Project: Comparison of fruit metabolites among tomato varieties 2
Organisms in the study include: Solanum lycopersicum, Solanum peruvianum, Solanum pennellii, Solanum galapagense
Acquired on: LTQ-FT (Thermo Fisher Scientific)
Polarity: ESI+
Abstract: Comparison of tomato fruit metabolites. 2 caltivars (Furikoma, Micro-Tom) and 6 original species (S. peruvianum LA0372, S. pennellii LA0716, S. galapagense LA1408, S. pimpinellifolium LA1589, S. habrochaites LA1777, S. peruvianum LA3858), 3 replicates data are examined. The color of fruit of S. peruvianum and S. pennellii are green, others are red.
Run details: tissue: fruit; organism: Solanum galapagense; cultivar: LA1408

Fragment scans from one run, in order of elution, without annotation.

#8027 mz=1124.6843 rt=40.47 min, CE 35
995.5918, 8.24; 1038.7454, 3.95; 1065.7825, 33.30; 1066.6416, 100.00; 1067.5712, 4.81; 1096.5886, 3.77; 1105.7207, 5.38; 1106.6217, 27.64

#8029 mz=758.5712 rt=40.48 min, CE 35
283.3519, 8.61; 365.1837, 8.14; 478.4342, 100.00; 496.3279, 97.61; 502.3005, 89.40; 520.2123, 16.27; 543.4368, 14.31; 567.5365, 23.52; 573.1866, 9.09; 573.7902, 8.81; 575.4074, 18.77; 737.4356, 19.73

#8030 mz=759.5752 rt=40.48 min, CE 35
384.3208, 3.01; 421.9123, 4.49; 478.4168, 40.87; 479.4695, 52.78; 496.4310, 83.50; 497.3259, 27.25; 502.3522, 100.00; 515.4044, 4.03; 520.1356, 8.45; 574.2955, 5.07; 575.4771, 12.95; 576.3240, 3.31; 696.8518, 3.06; 731.2325, 22.00

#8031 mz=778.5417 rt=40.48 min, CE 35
295.2245, 4.50; 309.3528, 7.73; 315.9933, 14.58; 321.0646, 15.37; 441.3309, 8.01; 444.2589, 9.22; 455.3889, 24.08; 472.5747, 4.17; 478.4287, 45.02; 479.1942, 3.75; 479.8833, 10.19; 500.3815, 70.36; 518.5026, 35.69; 553.7300, 100.00; 555.4062, 40.87; 561.6625, 4.75; 595.3938, 34.47; 616.8129, 4.07; 634.2895, 3.86; 649.4977, 66.60; 650.2466, 25.42; 680.1989, 8.34; 710.8917, 3.04; 722.6745, 6.00; 726.5737, 4.42; 736.9977, 8.29; 747.4421, 12.57; 748.1631, 5.50; 749.4617, 5.98; 759.3228, 40.62; 763.1347, 6.48

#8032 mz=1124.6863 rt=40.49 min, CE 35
995.6016, 6.59; 1038.6354, 4.77; 1065.5791, 24.89; 1066.5925, 100.00; 1096.6373, 3.77; 1105.7247, 6.47; 1106.6045, 23.60

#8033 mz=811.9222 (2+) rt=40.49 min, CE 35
666.5530, 17.27; 667.4304, 3.07; 680.2722, 32.10; 680.9861, 57.23; 722.8881, 7.81; 723.5024, 13.31; 728.6686, 5.48; 736.9177, 78.91; 737.5359, 100.00; 738.3760, 6.35; 788.8362, 30.27; 789.5274, 10.45; 794.2704, 10.89; 995.5838, 4.17; 1065.5061, 3.04; 1066.4591, 7.77; 1067.4203, 5.10; 1164.5006, 5.38; 1165.4332, 11.99; 1166.4973, 22.18; 1167.4897, 4.14; 1222.6989, 4.48; 1223.5486, 8.15; 1360.7001, 3.09

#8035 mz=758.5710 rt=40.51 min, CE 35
478.3797, 49.68; 496.4235, 100.00; 502.5411, 38.13; 503.3757, 24.60; 520.2127, 3.72; 573.6384, 12.23; 575.6346, 7.45

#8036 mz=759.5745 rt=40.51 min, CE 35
281.0757, 13.37; 319.2850, 4.06; 478.2137, 31.20; 479.5524, 25.63; 496.2673, 100.00; 497.1270, 8.18; 502.3735, 32.28; 503.4041, 43.33; 520.1479, 4.54; 520.7728, 9.36; 521.3819, 14.40; 537.5862, 8.28

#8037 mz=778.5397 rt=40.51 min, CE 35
282.3439, 3.80; 313.7398, 11.94; 349.2551, 12.38; 440.4454, 6.17; 442.3032, 4.18; 455.4486, 7.75; 478.3772, 57.28; 479.3601, 15.49; 480.3475, 5.23; 500.3868, 38.72; 503.1926, 10.55; 507.4354, 14.31; 518.3801, 25.81; 536.5495, 4.01; 553.4130, 28.83; 554.0416, 6.80; 595.7063, 4.95; 602.5628, 3.54; 649.8226, 100.00; 665.2690, 5.30; 720.5595, 6.70; 737.4127, 26.15; 760.3033, 37.48

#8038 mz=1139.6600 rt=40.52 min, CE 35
1010.5175, 5.19; 1053.6304, 3.03; 1081.5270, 100.00; 1121.5339, 38.53

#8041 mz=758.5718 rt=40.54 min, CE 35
255.2415, 7.56; 263.1783, 3.94; 277.2808, 9.34; 383.7690, 6.62; 478.2457, 43.14; 496.4403, 42.80; 502.3894, 100.00; 520.5609, 8.80; 561.5443, 5.16; 573.2662, 3.71; 575.6266, 4.93; 660.2609, 9.30

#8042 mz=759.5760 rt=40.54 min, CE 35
329.3986, 14.15; 422.1644, 16.48; 478.3848, 51.81; 479.2234, 9.36; 496.1583, 66.55; 497.4471, 40.87; 502.3809, 88.04; 503.4542, 100.00; 521.2941, 8.38; 547.1651, 17.14; 576.7725, 19.82; 618.7213, 12.42

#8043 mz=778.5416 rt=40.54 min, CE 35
305.3181, 4.43; 358.0515, 5.22; 385.0395, 3.02; 429.1227, 9.65; 431.1297, 8.81; 441.3843, 25.24; 443.2510, 10.38; 454.9261, 31.30; 455.5450, 28.83; 478.5108, 18.02; 479.2746, 5.11; 479.9016, 9.79; 500.4672, 76.90; 502.6996, 11.41; 503.4252, 5.39; 505.5041, 6.25; 522.0792, 52.39; 536.5270, 9.67; 538.4025, 10.69; 553.3514, 37.40; 554.1242, 26.34; 567.1783, 12.02; 576.3505, 6.76; 591.9225, 5.22; 592.5839, 13.22; 619.1751, 6.43; 637.6386, 22.55; 649.6391, 100.00; 650.3355, 16.55; 655.4211, 8.60; 665.5495, 5.63; 711.4333, 14.55; 735.1703, 6.02; 737.5332, 8.42; 754.8873, 15.86; 760.2232, 22.66

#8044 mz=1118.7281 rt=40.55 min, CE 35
389.2570, 77.73; 429.2346, 64.26; 492.4085, 14.58; 609.4456, 40.33; 610.2256, 21.01; 659.4315, 29.61; 1047.6373, 31.25; 1070.0159, 29.81; 1074.4080, 100.00; 1100.6064, 25.76

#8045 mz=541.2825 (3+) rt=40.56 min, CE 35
491.3365, 12.84; 497.6711, 3.12; 509.7032, 10.28; 525.5818, 5.83; 582.8600, 3.47; 680.0836, 6.59; 736.5056, 100.00; 737.3947, 3.31

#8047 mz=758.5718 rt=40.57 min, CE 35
459.3210, 15.32; 478.3408, 100.00; 496.4036, 92.33; 502.4597, 94.53; 522.7475, 10.83; 561.8155, 25.37; 573.4290, 7.03; 617.4832, 3.41

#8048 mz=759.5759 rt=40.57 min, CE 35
388.3554, 7.77; 416.1002, 21.91; 478.4523, 100.00; 496.3582, 33.23; 497.1456, 30.62; 502.4319, 30.15; 503.3765, 58.79; 543.2190, 6.22; 556.9299, 14.48; 570.4597, 8.66; 573.4221, 9.72; 576.6390, 34.94; 618.6736, 3.38; 741.2974, 7.07

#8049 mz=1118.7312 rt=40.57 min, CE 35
430.2110, 72.27; 549.4586, 11.94; 578.2200, 7.51; 609.2771, 9.19; 610.4475, 70.95; 810.3479, 39.48; 862.2574, 27.98; 956.6768, 100.00

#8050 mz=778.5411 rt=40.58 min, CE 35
350.8998, 9.09; 358.0375, 4.54; 442.3143, 8.70; 455.2886, 33.11; 463.4833, 3.65; 478.1981, 55.76; 479.0715, 6.68; 483.1661, 3.91; 489.2769, 8.09; 491.2608, 8.87; 500.4486, 85.25; 502.2969, 4.89; 503.2721, 6.49; 518.1960, 26.54; 518.8007, 14.78; 523.3907, 3.39; 535.4276, 12.48; 553.5390, 100.00; 575.3813, 11.59; 576.6816, 3.32; 616.8752, 3.51; 638.2138, 21.80; 650.2418, 14.33; 653.8644, 9.08; 683.8552, 9.28; 735.3852, 6.28; 758.0264, 8.72; 760.9134, 13.48

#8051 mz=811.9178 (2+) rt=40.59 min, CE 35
666.1760, 5.54; 667.0191, 11.35; 680.2151, 19.98; 680.9651, 44.60; 722.7551, 4.93; 723.5378, 11.85; 728.7953, 3.47; 736.7640, 43.68; 737.4847, 100.00; 788.9831, 26.39; 794.0822, 9.12; 802.5143, 5.15; 1066.4888, 5.81; 1067.5396, 6.31; 1164.6174, 5.19; 1165.5815, 9.85; 1166.5684, 13.35; 1222.5427, 4.89; 1223.5386, 6.76

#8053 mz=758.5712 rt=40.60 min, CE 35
478.3434, 100.00; 496.3765, 57.71; 502.4330, 65.48; 573.5982, 9.77; 575.7107, 3.00; 677.3640, 8.06; 687.2089, 14.18; 696.3470, 10.26; 703.0453, 9.14

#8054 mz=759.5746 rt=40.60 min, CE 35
264.3014, 10.79; 303.9939, 3.64; 340.4220, 6.27; 342.2246, 5.61; 473.3566, 13.21; 478.4753, 100.00; 479.3805, 14.72; 496.3582, 84.86; 497.4915, 32.23; 502.3677, 55.22; 503.4006, 14.78; 520.0164, 9.55; 575.7079, 5.94; 576.4977, 12.35; 595.2873, 11.73; 615.4651, 6.07; 741.2134, 6.16

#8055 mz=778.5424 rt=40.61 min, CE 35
443.0294, 5.74; 447.7141, 7.88; 455.2549, 20.15; 476.3674, 3.34; 478.3978, 33.52; 479.6866, 5.36; 491.0037, 6.34; 500.3442, 98.19; 502.7322, 13.92; 518.3594, 60.11; 522.6653, 8.66; 548.8876, 13.79; 553.5223, 100.00; 575.4278, 27.69; 584.1691, 6.11; 585.4952, 5.62; 595.5573, 6.54; 616.3043, 11.77; 647.6384, 3.85; 649.8321, 69.87; 662.2471, 6.09; 666.4274, 11.03; 671.1590, 12.08; 683.3925, 6.09; 692.5131, 5.97; 700.6475, 4.32; 721.4590, 6.62; 760.5630, 16.25

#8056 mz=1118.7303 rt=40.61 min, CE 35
491.8951, 6.10; 517.6298, 31.01; 576.9376, 20.54; 584.4426, 33.79; 598.2057, 16.27; 610.4736, 51.37; 667.5409, 63.18; 682.3022, 13.55; 832.1735, 30.64; 834.5188, 36.47; 838.3098, 21.20; 1100.1537, 100.00; 1101.7815, 50.49

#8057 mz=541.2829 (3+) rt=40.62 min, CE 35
491.3425, 24.38; 497.8143, 5.54; 509.8431, 13.95; 525.7114, 10.10; 680.0873, 6.90; 736.2889, 100.00; 736.8956, 73.73

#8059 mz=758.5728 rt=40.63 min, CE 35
478.5513, 56.93; 496.4192, 100.00; 502.3649, 28.83; 507.1434, 7.18; 520.3618, 9.03; 532.5052, 6.75; 575.4827, 17.90; 617.8004, 14.77; 645.0063, 4.83

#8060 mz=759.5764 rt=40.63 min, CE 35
290.8594, 10.81; 319.0936, 11.01; 385.1974, 11.18; 478.7433, 55.18; 496.1528, 100.00; 496.9628, 8.22; 502.4423, 97.61; 503.4206, 80.71; 513.7065, 23.49; 520.1061, 24.39; 521.5519, 19.86; 575.6260, 3.97; 576.5109, 73.00; 701.7131, 4.08; 719.5793, 7.01

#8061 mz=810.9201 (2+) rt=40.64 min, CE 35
308.2550, 3.79; 538.2830, 3.44; 666.0178, 17.68; 679.8089, 45.31; 680.4520, 35.01; 722.3970, 12.33; 723.1203, 7.79; 727.5021, 7.25; 728.2236, 3.65; 736.3190, 100.00; 737.0057, 66.65; 788.0779, 27.64; 788.9984, 3.11; 793.1705, 11.31; 793.9290, 5.28; 994.4575, 5.58; 1065.3817, 10.65; 1066.4321, 6.17; 1164.5146, 25.49; 1165.5092, 14.94; 1166.5031, 3.27; 1221.5408, 11.04; 1222.5432, 5.32

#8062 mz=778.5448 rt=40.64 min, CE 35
264.9175, 5.39; 299.1315, 3.18; 321.8690, 5.29; 362.2368, 6.87; 388.0718, 6.35; 419.8940, 4.79; 431.7522, 3.56; 441.2659, 7.70; 442.1216, 9.52; 444.2089, 12.73; 455.3247, 8.36; 473.1103, 5.68; 478.2065, 35.60; 479.1118, 8.45; 500.2920, 75.88; 502.2927, 63.13; 503.2829, 19.40; 518.3076, 52.78; 521.4764, 22.53; 532.1109, 11.77; 543.1271, 5.39; 550.3273, 3.56; 553.9844, 100.00; 575.4056, 6.95; 595.4078, 49.58; 612.2328, 10.70; 637.3242, 19.58; 638.0989, 13.81; 647.6298, 7.05; 649.7120, 30.00; 664.8121, 4.76; 689.4548, 13.84; 713.3788, 4.28; 760.4537, 6.23

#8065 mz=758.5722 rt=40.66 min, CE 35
281.3204, 16.31; 332.3017, 4.19; 422.1307, 11.55; 443.3264, 33.76; 454.9042, 14.06; 478.2110, 66.94; 496.3727, 88.62; 502.2817, 100.00; 519.9693, 15.95; 575.6021, 8.47; 599.3300, 5.30; 658.2266, 5.29; 739.2046, 33.47
